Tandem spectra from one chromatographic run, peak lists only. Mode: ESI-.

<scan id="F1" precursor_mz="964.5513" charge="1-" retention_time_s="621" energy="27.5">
<mz>91.973 91.978 107.958 112.960 112.987 118.111 408.174 429.036 461.248 497.885 541.896 544.983 902.031</mz>
<int>151 123 73 83 999 100 85 87 87 97 92 80 87</int>
</scan>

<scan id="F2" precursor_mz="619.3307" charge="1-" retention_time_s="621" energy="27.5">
<mz>80.063 91.977 182.011 473.402 531.359</mz>
<int>315 999 412 573 404</int>
</scan>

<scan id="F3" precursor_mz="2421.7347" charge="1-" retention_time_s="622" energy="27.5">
<mz>171.795 178.987 255.233 269.817 275.786 281.250 305.247 310.691 311.486 334.726 426.690 490.357 576.370 794.569</mz>
<int>161 132 216 158 158 243 999 190 174 211 194 232 207 262</int>
</scan>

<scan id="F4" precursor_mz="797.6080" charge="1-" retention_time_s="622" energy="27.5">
<mz>60.961 91.972 91.978 121.026 219.073 241.218 288.293 544.343 547.223 626.098 630.177 643.929</mz>
<int>87 199 298 97 119 282 999 116 108 114 142 111</int>
</scan>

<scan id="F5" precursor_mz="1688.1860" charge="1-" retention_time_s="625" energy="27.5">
<mz>122.226 138.082 168.044 171.187 189.982 191.513 210.498 229.196 281.248 282.250 283.239 283.268 305.248 306.252 327.232 328.236 418.387 506.328 508.341 598.751 774.093 794.572 795.587 818.574 819.581 1174.854</mz>
<int>48 62 82 46 60 59 60 78 379 85 151 335 999 246 579 147 101 100 102 77 94 216 102 208 118 106</int>
</scan>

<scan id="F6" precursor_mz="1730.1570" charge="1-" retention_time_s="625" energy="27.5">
<mz>128.455 128.479 133.792 142.624 175.775 224.104 233.441 259.492 286.482 314.723 340.090 459.873 759.613</mz>
<int>614 492 554 917 763 692 681 828 789 871 894 937 999</int>
</scan>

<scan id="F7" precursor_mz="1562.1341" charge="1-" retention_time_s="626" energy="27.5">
<mz>114.440 134.717 163.655 171.440 250.439 255.233 271.308 305.249 715.586 718.546 763.605 768.546 818.929 1051.190 1114.752</mz>
<int>67 65 76 68 82 999 109 707 146 225 125 286 150 121 139</int>
</scan>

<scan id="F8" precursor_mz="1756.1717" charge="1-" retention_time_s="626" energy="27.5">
<mz>134.355 227.378 231.792 332.774 335.944 618.399 1348.578 1479.845</mz>
<int>508 623 568 694 794 846 969 999</int>
</scan>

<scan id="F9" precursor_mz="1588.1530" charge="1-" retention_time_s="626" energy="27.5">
<mz>246.230 255.234 272.326 281.249 282.256 305.248 306.253 506.316 901.666 1297.541</mz>
<int>130 997 129 606 192 999 277 145 169 210</int>
</scan>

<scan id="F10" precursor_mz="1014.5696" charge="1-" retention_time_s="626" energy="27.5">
<mz>78.011 84.869 91.976 109.129 112.987 287.970 400.926 469.467 825.107</mz>
<int>67 82 410 72 999 82 84 97 91</int>
</scan>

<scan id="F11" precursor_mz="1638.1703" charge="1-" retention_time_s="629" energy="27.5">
<mz>160.742 208.247 219.082 224.069 232.327 246.759 255.233 256.238 271.646 278.544 281.249 282.253 283.240 283.269 284.269 290.625 305.248 327.232 328.237 404.755 480.316 508.340 555.937 744.557 745.561 769.480 818.574 819.577</mz>
<int>51 64 53 106 60 53 542 102 51 54 999 227 169 329 130 56 232 607 199 68 102 72 77 193 265 69 243 171</int>
</scan>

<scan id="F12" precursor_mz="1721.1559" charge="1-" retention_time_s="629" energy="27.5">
<mz>129.536 173.383 182.719 211.592 241.012 261.216 283.261 305.246 520.199 540.000 620.268 887.567</mz>
<int>118 177 136 161 322 172 339 182 229 228 248 999</int>
</scan>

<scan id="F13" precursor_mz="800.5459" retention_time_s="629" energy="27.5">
<mz>91.972 91.978 271.155 281.249</mz>
<int>122 211 41 999</int>
</scan>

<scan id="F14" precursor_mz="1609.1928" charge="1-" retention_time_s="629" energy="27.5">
<mz>122.703 142.010 160.458 161.816 167.591 168.044 296.307 330.297 427.629 437.961 502.531 542.962 715.574 737.191 795.254 1460.420</mz>
<int>76 84 90 85 91 111 122 108 131 153 123 113 999 150 141 202</int>
</scan>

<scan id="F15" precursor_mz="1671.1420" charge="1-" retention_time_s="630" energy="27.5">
<mz>148.264 232.333 241.012 244.365 273.071 283.265 329.251 376.615 490.115 650.006 837.696 911.573 1228.292</mz>
<int>147 148 323 143 198 458 225 185 195 235 234 999 222</int>
</scan>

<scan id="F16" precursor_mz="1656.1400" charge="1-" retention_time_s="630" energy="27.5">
<mz>118.211 120.480 196.971 207.001 341.540 359.990 407.867</mz>
<int>516 449 832 642 818 959 999</int>
</scan>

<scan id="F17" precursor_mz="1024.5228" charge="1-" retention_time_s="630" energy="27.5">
<mz>91.978 131.934 137.883 696.486</mz>
<int>999 348 396 434</int>
</scan>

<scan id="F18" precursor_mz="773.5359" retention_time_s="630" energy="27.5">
<mz>91.976 198.204 279.233 283.266 298.294 692.442 773.540</mz>
<int>282 76 999 426 91 85 102</int>
</scan>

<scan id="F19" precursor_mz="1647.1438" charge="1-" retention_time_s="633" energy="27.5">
<mz>134.602 146.861 152.997 195.814 227.879 241.012 244.142 283.265 305.248 419.255 468.100 581.309 741.414 887.571 1167.422</mz>
<int>41 43 79 52 60 152 62 330 180 153 66 122 78 999 108</int>
</scan>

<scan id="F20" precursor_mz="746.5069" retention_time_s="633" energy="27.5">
<mz>168.044 255.233 256.237 257.240 281.249 282.252 283.255</mz>
<int>58 351 368 119 871 999 454</int>
</scan>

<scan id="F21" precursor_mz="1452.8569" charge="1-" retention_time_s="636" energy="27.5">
<mz>101.026 116.037 143.036 154.052 158.047 202.073 218.067 249.274 262.092 306.083 452.709 454.203 508.208 544.769 780.638 886.290 942.689 1145.763 1267.713 1452.862</mz>
<int>183 99 155 107 277 88 129 82 77 999 79 78 100 87 96 102 129 279 90 936</int>
</scan>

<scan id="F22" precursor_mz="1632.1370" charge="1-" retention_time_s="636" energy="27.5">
<mz>112.987 195.848 204.384 241.230 247.656 255.233 281.249 289.940 302.074 348.815 350.937 405.636 501.132 507.074 744.555 1095.663 1189.743</mz>
<int>999 48 46 62 56 128 566 52 51 65 63 69 83 59 226 83 75</int>
</scan>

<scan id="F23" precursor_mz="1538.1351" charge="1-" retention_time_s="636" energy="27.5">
<mz>227.202 255.233 281.249 283.263 480.308 676.737 718.537 744.556</mz>
<int>127 999 786 42 99 41 250 232</int>
</scan>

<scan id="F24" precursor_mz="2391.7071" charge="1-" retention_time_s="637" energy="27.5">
<mz>167.976 215.951 242.485 255.232 281.249 527.668 600.871 671.217 744.555 762.381 965.521 1009.880 1111.391 1143.968 1834.280</mz>
<int>99 97 103 261 999 133 122 146 553 132 138 138 138 150 162</int>
</scan>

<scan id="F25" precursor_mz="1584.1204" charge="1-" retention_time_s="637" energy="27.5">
<mz>164.702 193.114 283.265 303.234 317.424 630.042 824.548 990.652</mz>
<int>81 92 513 999 118 145 423 147</int>
</scan>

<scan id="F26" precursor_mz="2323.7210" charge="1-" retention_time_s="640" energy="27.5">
<mz>255.233 281.249 282.252 480.310 744.556 745.560</mz>
<int>317 999 62 63 490 96</int>
</scan>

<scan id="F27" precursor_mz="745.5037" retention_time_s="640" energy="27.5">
<mz>168.044 255.233 256.237 281.249 282.252</mz>
<int>55 365 214 999 760</int>
</scan>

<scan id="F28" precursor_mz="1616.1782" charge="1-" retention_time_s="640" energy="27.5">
<mz>258.539 281.249 449.064 648.771 770.569</mz>
<int>41 999 48 46 228</int>
</scan>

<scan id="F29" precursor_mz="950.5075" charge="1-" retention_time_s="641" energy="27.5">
<mz>91.974 102.996 146.940 221.994 247.218 375.094 818.578</mz>
<int>999 134 191 175 136 129 147</int>
</scan>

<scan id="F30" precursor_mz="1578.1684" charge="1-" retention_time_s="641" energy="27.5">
<mz>121.984 183.470 186.805 230.224 244.523 255.233 256.236 265.810 281.249 282.253 323.034 325.842 501.083 542.867 744.559 745.560 1042.751 1042.971</mz>
<int>41 51 61 59 55 381 117 61 999 248 79 69 85 75 258 160 94 96</int>
</scan>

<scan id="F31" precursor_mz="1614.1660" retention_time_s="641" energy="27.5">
<mz>120.086 134.924 137.485 147.994 152.896 168.977 221.750 244.277 255.234 281.249 303.234 305.248 357.335 480.304 636.893 647.127 744.559 794.570</mz>
<int>144 128 157 136 126 132 170 167 290 999 296 672 198 192 260 229 344 359</int>
</scan>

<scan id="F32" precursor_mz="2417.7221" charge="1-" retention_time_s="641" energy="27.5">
<mz>184.236 203.695 281.248 414.509 770.577</mz>
<int>218 243 999 336 454</int>
</scan>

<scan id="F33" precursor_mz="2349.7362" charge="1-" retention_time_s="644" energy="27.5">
<mz>255.233 281.249 282.252 744.556 745.561 770.570</mz>
<int>182 999 67 284 51 115</int>
</scan>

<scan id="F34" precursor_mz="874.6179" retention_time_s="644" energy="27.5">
<mz>89.025 91.972 91.978 112.987 113.991 224.865 262.284 281.249 365.706 435.783 629.492</mz>
<int>928 224 221 999 167 102 106 315 108 130 140</int>
</scan>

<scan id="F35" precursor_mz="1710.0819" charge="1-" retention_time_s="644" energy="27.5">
<mz>125.321 171.248 183.685 257.576 1162.431</mz>
<int>451 592 519 629 999</int>
</scan>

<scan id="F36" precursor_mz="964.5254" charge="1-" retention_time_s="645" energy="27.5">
<mz>75.902 91.975 245.914 246.959 290.084 544.469 743.655 864.543</mz>
<int>265 999 261 280 215 238 271 254</int>
</scan>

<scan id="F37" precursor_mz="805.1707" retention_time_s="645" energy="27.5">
<mz>253.217 255.233 256.237 281.249 282.252 744.557</mz>
<int>51 355 59 999 205 45</int>
</scan>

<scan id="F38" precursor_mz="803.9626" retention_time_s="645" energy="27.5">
<mz>253.218 255.233 281.249 480.310 744.556</mz>
<int>52 346 999 42 63</int>
</scan>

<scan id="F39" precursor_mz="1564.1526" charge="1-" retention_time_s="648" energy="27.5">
<mz>253.218 255.233 281.249 480.312 744.556</mz>
<int>104 318 999 64 445</int>
</scan>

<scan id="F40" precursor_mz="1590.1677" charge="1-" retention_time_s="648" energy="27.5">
<mz>253.218 255.233 281.249 744.556 770.572</mz>
<int>48 121 999 166 172</int>
</scan>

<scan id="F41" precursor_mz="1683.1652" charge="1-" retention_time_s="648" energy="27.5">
<mz>141.887 205.254 281.248 338.247 642.260</mz>
<int>600 586 939 764 999</int>
</scan>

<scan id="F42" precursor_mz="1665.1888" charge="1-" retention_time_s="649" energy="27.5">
<mz>259.243 283.265 303.233 304.237 357.531 508.345 651.494 678.456 794.573 795.575 874.448 917.087</mz>
<int>61 431 999 287 43 89 43 52 306 210 52 47</int>
</scan>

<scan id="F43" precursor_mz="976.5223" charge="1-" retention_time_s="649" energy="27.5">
<mz>86.946 91.974 91.980 175.204 250.038 571.640</mz>
<int>126 999 190 120 127 128</int>
</scan>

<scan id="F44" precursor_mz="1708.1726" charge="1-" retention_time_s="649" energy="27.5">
<mz>129.274 139.238 158.260 193.144 281.248 293.164 372.311 501.301 1368.009 1615.450</mz>
<int>442 511 557 601 948 744 677 902 999 984</int>
</scan>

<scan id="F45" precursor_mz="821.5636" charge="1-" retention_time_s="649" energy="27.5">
<mz>61.988 91.976 173.077 281.250 282.251 303.234 304.237 309.280 344.700 427.494 516.146 530.890 644.024</mz>
<int>999 525 124 599 380 181 192 221 115 108 115 110 112</int>
</scan>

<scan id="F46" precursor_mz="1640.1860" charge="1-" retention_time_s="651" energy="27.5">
<mz>259.243 281.249 282.252 283.264 284.268 303.233 304.237 307.264 506.325 508.344 770.572 771.573 794.571 795.578</mz>
<int>41 999 237 327 62 719 175 61 47 57 199 147 162 158</int>
</scan>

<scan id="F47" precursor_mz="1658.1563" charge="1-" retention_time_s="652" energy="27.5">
<mz>131.989 143.134 196.161 206.556 207.716 209.012 259.378 281.249 638.150 649.578 760.309 1342.066 1388.906</mz>
<int>392 439 527 543 570 498 649 739 999 700 741 865 872</int>
</scan>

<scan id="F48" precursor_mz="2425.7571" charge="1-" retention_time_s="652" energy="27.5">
<mz>168.043 253.218 255.233 259.244 281.248 282.253 283.265 284.268 303.233 304.237 508.341 744.561 745.560 770.575 794.570 795.578 2098.174</mz>
<int>54 82 127 51 615 103 435 93 999 235 124 250 124 78 449 221 47</int>
</scan>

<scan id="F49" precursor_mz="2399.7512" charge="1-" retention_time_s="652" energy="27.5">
<mz>234.551 253.218 255.233 281.249 282.253 283.265 289.137 303.233 425.229 546.033 555.862 559.808 691.908 744.557 744.671 770.575 794.571 795.582 798.654 1240.927 1684.988 1895.906</mz>
<int>40 74 145 999 54 200 46 450 48 59 53 47 55 242 52 240 197 100 58 60 74 74</int>
</scan>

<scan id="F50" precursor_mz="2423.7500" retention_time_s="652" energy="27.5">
<mz>194.825 253.218 255.235 281.248 283.265 292.708 303.233 326.425 332.667 361.821 376.670 504.283 620.623 744.554 794.572 908.019</mz>
<int>70 117 189 486 492 92 999 88 85 93 86 108 132 215 649 107</int>
</scan>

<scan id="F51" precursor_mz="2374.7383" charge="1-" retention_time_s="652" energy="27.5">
<mz>168.853 215.402 215.901 229.021 229.668 253.217 255.234 281.249 283.264 303.233 317.045 328.825 344.699 353.572 657.354 675.475 731.111 744.557 745.569 794.576 812.038</mz>
<int>81 80 84 105 86 125 275 999 345 576 95 109 102 129 133 139 156 533 146 328 135</int>
</scan>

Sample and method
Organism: Mus musculus
Acquired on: Thermo Q Exactive Orbitrap
Study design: Mice on different diets (control, high-fat diet, linoleic acid-enriched diet) were treated with dimethyl fumarate or vehicle in an EAE model of multiple sclerosis. Plasma lipidomics tests how diet changes the response to dimethyl fumarate.
Treatment: dimethyl fumarate
Medium: linoleic acid-enriched diet
Material: blood plasma
This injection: chromatography: Reversed phase; Thermo Acclaim C30 (150 x 2.1mm,3um)
Project: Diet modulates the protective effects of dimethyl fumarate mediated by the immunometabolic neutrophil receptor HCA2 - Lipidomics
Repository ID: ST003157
